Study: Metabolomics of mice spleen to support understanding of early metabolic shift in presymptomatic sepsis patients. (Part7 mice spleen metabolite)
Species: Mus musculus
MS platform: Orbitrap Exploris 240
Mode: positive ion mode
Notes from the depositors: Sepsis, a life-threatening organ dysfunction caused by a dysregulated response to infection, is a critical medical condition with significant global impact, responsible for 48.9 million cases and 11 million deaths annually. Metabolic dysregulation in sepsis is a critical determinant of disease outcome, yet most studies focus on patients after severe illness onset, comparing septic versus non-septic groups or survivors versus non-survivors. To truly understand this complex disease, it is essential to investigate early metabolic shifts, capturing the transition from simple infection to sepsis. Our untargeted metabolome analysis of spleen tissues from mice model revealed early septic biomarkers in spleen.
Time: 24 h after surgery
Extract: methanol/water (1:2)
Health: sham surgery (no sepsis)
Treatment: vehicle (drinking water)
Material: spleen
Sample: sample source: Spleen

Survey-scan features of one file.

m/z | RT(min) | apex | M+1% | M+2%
608.123 | 6.95 | 1.8e6 | - | -
750.862 | 6.95 | 1.7e6 | 80 | -
365.147 | 6.95 | 1.6e6 | - | -
766.925 | 6.95 | 1.5e6 | - | -
608.324 | 6.95 | 1.3e6 | - | -
613.942 | 6.95 | 1.2e6 | - | -
613.742 | 6.95 | 1.1e6 | - | -
276.181 | 6.95 | 9.9e5 | - | -
765.147 | 6.95 | 8.2e5 | - | -
500.910 | 6.95 | 8.0e5 | 103 | -
766.674 | 6.95 | 7.9e5 | 141 | -
613.541 | 6.95 | 7.3e5 | - | -
614.142 | 6.95 | 6.7e5 | - | -
379.249 | 6.95 | 6.7e5 | - | -
767.427 | 6.95 | 6.4e5 | - | -
608.525 | 6.95 | 5.9e5 | - | -
294.179 | 6.95 | 5.1e5 | - | -
227.175 | 6.95 | 4.5e5 | - | -
498.804 | 6.95 | 4.4e5 | 64 | -
829.895 | 6.95 | 4.2e5 | 93 | -
614.343 | 6.95 | 3.9e5 | - | -
740.465 | 6.95 | 3.2e5 | - | -
765.648 | 6.95 | 2.5e5 | - | -
408.251 | 6.95 | 2.2e5 | - | -
607.722 | 6.96 | 1.2e6 | - | -
529.921 | 6.96 | 8.8e5 | 102 | -
764.897 | 6.96 | 5.6e5 | 116 | -
478.266 | 6.96 | 5.2e5 | - | -
628.125 | 6.96 | 5.2e5 | - | -
628.325 | 6.96 | 4.9e5 | - | -
773.382 | 6.96 | 4.5e5 | - | -
453.344 | 6.96 | 4.1e5 | - | -
773.130 | 6.96 | 4.1e5 | - | -
790.651 | 6.96 | 3.4e5 | - | -
84.379 | 6.96 | 3.3e5 | - | -
805.368 | 6.96 | 3.2e5 | - | -
933.227 | 6.96 | 3.1e5 | - | -
627.924 | 6.96 | 3.1e5 | - | -
115.075 | 6.96 | 3.0e5 | - | -
199.180 | 6.96 | 2.8e5 | - | -
182.190 | 6.96 | 2.6e5 | - | -
628.526 | 6.96 | 2.1e5 | - | -
437.274 | 6.97 | 2.1e6 | - | -
713.127 | 6.97 | 1.5e6 | - | -
180.102 | 6.97 | 1.4e6 | - | -
247.111 | 6.97 | 1.3e6 | - | -
712.876 | 6.97 | 1.0e6 | 133 | -
557.334 | 6.97 | 5.8e5 | - | -
713.629 | 6.97 | 5.5e5 | - | -
570.703 | 6.97 | 5.0e5 | - | -
933.345 | 6.97 | 4.8e5 | - | -
317.126 | 6.97 | 3.6e5 | - | -
570.903 | 6.97 | 3.5e5 | - | -
950.500 | 6.97 | 2.7e5 | - | -
570.502 | 6.97 | 2.5e5 | - | -
84.960 | 6.97 | 2.3e5 | - | -
950.836 | 6.97 | 2.0e5 | - | -
311.142 | 6.98 | 1.1e6 | - | -
536.338 | 6.98 | 1.0e6 | 62 | -
682.336 | 6.98 | 7.8e5 | 69 | -
401.262 | 6.98 | 6.9e5 | 51 | -
611.139 | 6.98 | 6.4e5 | - | -
219.063 | 6.98 | 5.7e5 | - | -
579.822 | 6.98 | 4.5e5 | - | -
381.211 | 6.98 | 3.8e5 | - | -
179.070 | 6.98 | 3.1e5 | - | -
611.540 | 6.98 | 2.1e5 | - | -
802.664 | 7.00 | 1.4e6 | 61 | -
320.207 | 7.00 | 1.3e6 | - | -
763.422 | 7.00 | 1.1e6 | 49 | -
763.672 | 7.00 | 9.9e5 | - | -
500.345 | 7.00 | 9.7e5 | - | -
777.662 | 7.00 | 9.7e5 | - | -
777.411 | 7.00 | 9.4e5 | 81 | -
802.416 | 7.00 | 9.0e5 | 132 | -
610.938 | 7.00 | 8.3e5 | - | -
763.170 | 7.00 | 6.3e5 | - | -
610.738 | 7.00 | 5.8e5 | - | -
777.160 | 7.00 | 5.7e5 | 49 | -
679.119 | 7.00 | 5.0e5 | - | -
382.211 | 7.00 | 4.3e5 | - | -
611.340 | 7.00 | 3.9e5 | - | -
436.210 | 7.00 | 3.6e5 | - | -
622.130 | 7.00 | 3.5e5 | - | -
678.868 | 7.00 | 3.4e5 | - | -
933.523 | 7.00 | 3.1e5 | - | -
621.929 | 7.00 | 2.3e5 | - | -
352.166 | 7.01 | 7.1e5 | - | -
299.110 | 7.01 | 4.5e5 | - | -
277.128 | 7.01 | 3.8e5 | - | -
736.397 | 7.01 | 3.5e5 | - | -
757.870 | 7.01 | 3.0e5 | 71 | -
324.189 | 7.01 | 2.7e5 | - | -
514.371 | 7.01 | 2.5e5 | - | -
534.927 | 7.01 | 2.2e5 | - | -
462.568 | 7.02 | 1.9e6 | 85 | -
318.181 | 7.02 | 1.6e6 | - | -
113.060 | 7.02 | 1.6e6 | - | -
874.970 | 7.02 | 1.4e6 | 95 | -
772.383 | 7.02 | 9.1e5 | 80 | -
423.275 | 7.02 | 8.6e5 | - | -
219.123 | 7.02 | 8.3e5 | - | -
801.385 | 7.02 | 6.9e5 | 100 | -
783.469 | 7.02 | 4.2e5 | 113 | -
720.307 | 7.02 | 4.2e5 | 54 | -
340.163 | 7.02 | 4.2e5 | - | -
530.830 | 7.02 | 4.1e5 | - | -
727.756 | 7.02 | 3.8e5 | 124 | -
819.978 | 7.02 | 3.2e5 | 81 | -
241.105 | 7.02 | 2.7e5 | - | -
195.099 | 7.02 | 2.6e5 | - | -
197.079 | 7.02 | 2.4e5 | - | -
750.225 | 7.02 | 2.3e5 | - | -
77.040 | 7.02 | 2.1e5 | - | -
659.351 | 7.03 | 2.0e6 | - | -
659.551 | 7.03 | 1.9e6 | - | -
747.420 | 7.03 | 1.7e6 | - | -
747.220 | 7.03 | 1.5e6 | - | -
747.620 | 7.03 | 1.3e6 | - | -
659.150 | 7.03 | 1.2e6 | - | -
659.752 | 7.03 | 1.2e6 | - | -
747.856 | 7.03 | 1.2e6 | 101 | -
733.012 | 7.03 | 9.1e5 | - | -
747.020 | 7.03 | 7.9e5 | 42 | -
227.212 | 7.03 | 6.3e5 | - | -
763.824 | 7.03 | 5.9e5 | 93 | -
934.023 | 7.03 | 5.6e5 | - | -
747.820 | 7.03 | 5.4e5 | - | -
733.414 | 7.03 | 5.2e5 | - | -
733.612 | 7.03 | 5.0e5 | - | -
829.431 | 7.03 | 4.8e5 | - | -
316.223 | 7.03 | 4.5e5 | - | -
829.182 | 7.03 | 4.3e5 | 114 | -
549.627 | 7.03 | 4.1e5 | - | -
692.115 | 7.03 | 3.9e5 | - | -
704.339 | 7.03 | 3.9e5 | 91 | -
346.234 | 7.03 | 3.7e5 | - | -
549.793 | 7.03 | 3.6e5 | - | -
732.811 | 7.03 | 3.4e5 | - | -
778.767 | 7.03 | 3.3e5 | - | -
934.274 | 7.03 | 3.3e5 | - | -
837.665 | 7.03 | 2.0e5 | - | -
445.288 | 7.04 | 9.9e5 | 38 | -
299.140 | 7.04 | 8.2e5 | - | -
659.952 | 7.04 | 6.2e5 | - | -
378.239 | 7.04 | 5.3e5 | - | -
767.754 | 7.04 | 4.4e5 | 171 | -
212.176 | 7.04 | 3.1e5 | - | -
774.816 | 7.04 | 2.6e5 | - | -
496.829 | 7.05 | 4.8e5 | - | -
111.117 | 7.05 | 4.6e5 | - | -
276.126 | 7.05 | 4.4e5 | - | -
730.876 | 7.05 | 4.3e5 | - | -
803.761 | 7.05 | 4.0e5 | - | -
69.070 | 7.05 | 3.8e5 | - | -
622.331 | 7.05 | 3.4e5 | - | -
479.229 | 7.05 | 3.4e5 | - | -
213.110 | 7.05 | 3.0e5 | - | -
158.118 | 7.05 | 2.4e5 | - | -
467.301 | 7.06 | 9.0e5 | 51 | -
203.121 | 7.06 | 6.2e5 | - | -
342.238 | 7.06 | 5.6e5 | - | -
364.233 | 7.06 | 5.4e5 | - | -
730.785 | 7.06 | 3.3e5 | - | -
803.662 | 7.06 | 2.5e5 | - | -
631.129 | 7.07 | 1.6e6 | - | -
630.929 | 7.07 | 1.5e6 | - | -
311.142 | 7.07 | 1.3e6 | - | -
630.728 | 7.07 | 1.1e6 | - | -
631.330 | 7.07 | 9.1e5 | - | -
631.530 | 7.07 | 5.5e5 | - | -
325.222 | 7.07 | 3.9e5 | - | -
453.344 | 7.07 | 3.6e5 | - | -
793.904 | 7.07 | 3.5e5 | - | -
919.469 | 7.07 | 3.4e5 | - | -
902.062 | 7.07 | 2.3e5 | - | -
769.152 | 7.08 | 1.0e6 | - | -
489.315 | 7.08 | 8.5e5 | 50 | -
766.058 | 7.08 | 8.2e5 | 76 | -
919.066 | 7.08 | 6.7e5 | - | -
765.889 | 7.08 | 6.5e5 | 104 | -
918.867 | 7.08 | 5.8e5 | - | -
919.267 | 7.08 | 5.4e5 | - | -
901.660 | 7.08 | 3.8e5 | - | -
751.552 | 7.08 | 3.2e5 | 74 | -
705.223 | 7.08 | 3.0e5 | - | -
901.862 | 7.08 | 2.8e5 | - | -
765.724 | 7.08 | 2.7e5 | - | -
901.460 | 7.08 | 2.6e5 | - | -
919.668 | 7.08 | 2.5e5 | - | -
815.968 | 7.08 | 2.4e5 | - | -
845.665 | 7.08 | 2.4e5 | - | -
772.513 | 7.08 | 2.4e5 | - | -
775.417 | 7.08 | 2.2e5 | - | -
281.184 | 7.10 | 1.7e6 | 12 | -
845.966 | 7.10 | 1.0e6 | - | -
770.426 | 7.10 | 1.0e6 | 13 | -
769.334 | 7.10 | 9.8e5 | 55 | -
769.061 | 7.10 | 9.2e5 | - | -
769.243 | 7.10 | 9.0e5 | 60 | -
